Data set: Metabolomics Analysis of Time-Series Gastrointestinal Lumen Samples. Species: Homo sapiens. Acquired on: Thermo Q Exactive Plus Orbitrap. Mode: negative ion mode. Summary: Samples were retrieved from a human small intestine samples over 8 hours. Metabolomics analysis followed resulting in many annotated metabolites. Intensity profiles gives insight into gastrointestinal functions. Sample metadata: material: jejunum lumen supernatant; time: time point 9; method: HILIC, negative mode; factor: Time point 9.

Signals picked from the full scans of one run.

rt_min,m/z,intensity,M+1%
1.97,173.044,3.7e5,-
1.97,101.932,2.8e5,-
1.97,171.830,1.6e5,-
1.97,190.049,7.9e4,-
1.97,61.987,5.1e5,-
1.97,225.039,9.7e4,-
1.99,112.984,4.1e5,-
1.99,207.029,1.3e5,15
2.00,113.023,1.1e5,-
2.01,199.060,3.5e5,-
2.01,134.893,2.1e5,-
2.02,187.060,1.7e5,9
2.02,211.046,1.7e5,-
2.02,116.919,1.1e5,-
2.02,218.996,9.4e4,-
2.03,155.070,1.3e5,9
2.03,271.165,4.4e5,14
2.03,261.136,1.4e5,16
2.04,89.023,3.7e5,-
2.04,98.938,1.1e5,-
2.05,171.065,2.6e5,11
2.05,84.007,2.0e5,-
2.05,65.013,3.3e5,-
2.05,85.003,8.9e4,-
2.06,61.987,4.6e5,-
2.06,96.958,1.2e5,-
2.07,237.076,1.2e5,-
2.07,112.984,4.1e5,4
2.07,184.060,7.8e4,-
2.08,89.023,4.2e5,-
2.08,110.974,2.6e5,-
2.08,116.919,1.5e5,-
2.08,135.043,1.4e5,-
2.08,225.025,1.2e5,-
2.09,85.028,1.3e5,-
2.09,103.038,1.4e5,-
2.09,92.926,7.8e4,-
2.10,201.075,1.1e5,11
2.10,221.902,8.1e4,-
2.11,293.066,1.1e5,-
2.11,461.074,1.0e5,26
2.11,158.081,7.9e4,-
2.12,131.033,3.7e5,-
2.12,204.980,2.5e5,8
2.12,117.054,1.3e5,-
2.12,89.023,3.2e5,-
2.13,119.945,1.0e5,-
2.14,155.864,8.2e4,-
2.16,187.096,9.2e4,7
2.18,161.912,2.9e5,-
2.18,209.067,8.8e4,-
2.19,112.984,2.5e5,-
2.19,204.931,8.1e4,-
2.19,180.065,7.5e4,-
2.21,65.013,2.3e5,-
2.22,116.927,2.7e5,-
2.22,65.013,2.6e5,-
2.22,101.059,1.0e5,-
2.22,214.879,9.1e4,-
2.23,101.932,2.2e5,-
2.23,398.071,9.5e4,25
2.23,144.922,5.2e5,-
2.23,113.023,1.5e5,-
2.23,503.031,7.7e4,-
2.24,129.018,4.4e5,-
2.24,112.984,2.5e5,-
2.24,241.898,1.4e5,-
2.24,134.893,5.3e5,-
2.24,194.854,1.1e5,-
2.26,112.984,2.5e5,-
2.26,241.034,1.1e5,13
2.26,227.055,9.6e4,-
2.26,116.927,2.6e5,-
2.26,135.893,7.4e4,-
2.26,144.922,5.8e5,-
2.26,161.912,4.0e5,-
2.26,248.892,2.6e5,-
2.26,159.885,1.2e5,-
2.26,250.891,1.2e5,-
2.26,275.022,1.0e5,-
2.26,161.883,7.4e4,-
2.27,248.921,4.8e5,-
2.27,221.873,3.8e5,-
2.27,245.894,3.7e5,-
2.27,132.866,3.4e5,-
2.27,63.991,2.0e5,-
2.27,240.901,1.7e5,-
2.27,145.049,3.2e5,-
2.27,412.113,1.3e5,-
2.27,116.024,1.2e5,-
2.27,186.904,1.0e5,-
2.28,136.890,2.0e5,-
2.28,273.006,1.6e5,17
2.28,180.032,8.2e4,-
2.28,161.044,2.7e5,-
2.28,223.871,2.4e5,-
2.28,101.932,2.4e5,-
2.29,134.893,5.8e5,-
2.29,227.996,2.3e5,10
2.29,197.067,1.7e5,11
2.30,161.044,2.8e5,-
2.30,288.057,1.2e5,-
2.30,62.984,9.9e4,-
2.30,213.039,7.5e4,-
2.31,226.059,8.3e4,-
2.32,144.065,2.3e5,7
2.32,211.046,1.9e5,-
2.32,374.094,1.2e5,15
2.32,144.922,5.2e5,-
2.33,132.866,3.6e5,-
2.33,196.852,1.1e5,-
2.33,249.006,1.0e5,-
2.34,161.044,3.6e5,7
2.34,116.927,2.8e5,-
2.34,357.104,1.2e5,-
2.34,207.050,1.2e5,-
2.34,447.059,4.6e5,-
2.34,216.980,9.0e4,-
2.36,144.922,5.8e5,-
2.36,132.866,3.5e5,-
2.36,153.867,1.1e5,-
2.36,236.040,8.6e4,-
2.37,119.945,7.5e4,-
2.38,129.018,2.0e5,-
2.38,112.984,3.8e5,-
2.38,84.007,1.6e5,-
2.38,155.033,9.0e4,-
2.39,134.893,1.6e5,-
2.40,147.028,2.2e5,6
2.40,158.044,1.1e5,-
2.40,349.118,2.1e5,-
2.40,377.069,1.7e5,20
2.40,228.009,1.5e5,24
2.40,183.065,9.0e4,-
2.40,471.241,7.7e4,-
2.40,253.071,1.6e5,-
2.41,144.922,5.8e5,-
2.41,209.021,2.0e5,-
2.41,227.055,1.8e5,12
2.42,129.018,1.9e5,-
2.42,183.005,8.3e4,-
2.42,132.866,3.8e5,-
2.43,127.038,8.6e4,-
2.44,112.984,3.6e5,-
2.44,185.044,2.1e5,11
2.44,129.018,1.7e5,-
2.44,132.866,3.7e5,-
2.44,101.932,2.4e5,-
2.45,169.049,1.7e5,9
2.45,265.071,7.6e4,20
2.45,116.919,1.4e5,-
2.46,171.011,1.6e5,12
2.47,96.958,1.1e5,-
2.47,197.807,8.0e4,-
2.47,98.938,1.1e5,-
2.48,89.023,3.8e5,-
2.48,187.060,1.8e5,8
2.49,132.866,4.0e5,-
2.49,131.033,2.7e5,-
2.49,134.893,2.0e5,-
2.49,85.028,1.1e5,-
2.49,111.018,9.0e4,-
2.50,207.050,4.6e5,8
2.50,197.021,3.3e5,8
2.50,61.987,5.9e5,-
2.51,89.023,4.0e5,-
2.51,112.984,3.9e5,-
2.51,98.938,1.2e5,-
2.52,132.866,4.1e5,-
2.52,202.107,2.5e5,9
2.52,171.830,2.1e5,-
2.52,259.118,8.8e4,16
2.52,357.104,8.4e4,17
2.53,133.013,8.0e4,-
2.53,267.048,1.1e5,-
2.54,155.070,1.8e5,11
2.54,257.019,1.5e5,-
2.54,111.080,1.1e5,-
2.54,108.020,2.0e5,-
2.55,167.033,2.2e5,-
2.55,133.013,8.0e4,-
2.55,101.932,3.0e5,-
2.55,123.043,1.2e5,-
2.55,432.310,8.6e4,33
2.55,287.022,8.1e4,23
2.55,111.007,7.6e4,-
2.55,169.832,4.0e5,-
2.55,167.835,3.5e5,-
2.56,108.020,2.0e5,-
2.56,273.061,8.3e4,-
2.56,98.938,1.1e5,-
2.57,134.893,1.8e5,-
2.57,89.023,3.3e5,-
2.58,129.054,1.0e5,-
2.58,158.081,2.6e5,9
2.59,232.975,8.1e4,-
2.60,515.303,1.7e5,-
2.60,132.866,3.8e5,-
2.60,206.081,3.4e5,12
2.60,134.893,1.9e5,-
